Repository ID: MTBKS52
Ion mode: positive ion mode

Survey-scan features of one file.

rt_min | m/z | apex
5.60 | 115.960 | 1.1e1
5.61 | 117.961 | 8.1e0
5.61 | 796.305 | 7.1e0
5.63 | 145.931 | 1.3e1
5.64 | 209.075 | 7.1e0
5.65 | 599.305 | 4.3e1
5.65 | 141.959 | 3.7e1
5.65 | 563.280 | 2.0e1
5.65 | 419.149 | 9.1e0
5.68 | 331.078 | 9.1e0
5.68 | 144.988 | 4.1e0
5.69 | 567.173 | 3.1e1
5.69 | 169.980 | 1.7e1
5.69 | 171.995 | 1.6e1
5.70 | 567.163 | 3.5e1
5.70 | 111.979 | 2.2e1
5.70 | 100.508 | 1.5e1
5.70 | 241.888 | 1.1e1
5.71 | 493.137 | 2.4e1
5.71 | 139.986 | 1.3e1
5.71 | 165.986 | 1.0e1
5.71 | 695.273 | 4.1e0
5.72 | 159.966 | 1.4e1
5.72 | 641.176 | 1.1e1
5.75 | 156.967 | 1.3e1
5.77 | 331.086 | 3.2e1
5.77 | 126.955 | 8.1e0
5.78 | 330.078 | 2.1e1
5.78 | 169.981 | 1.8e1
5.78 | 130.012 | 1.0e1
5.80 | 115.966 | 1.6e1
5.81 | 580.127 | 2.0e1
5.81 | 111.979 | 1.9e1
5.81 | 347.072 | 4.1e0
5.82 | 184.983 | 1.3e1
5.83 | 671.175 | 6.1e0
5.83 | 558.161 | 3.5e1
5.83 | 139.991 | 1.1e1
5.83 | 102.021 | 7.1e0
5.83 | 142.995 | 3.0e0
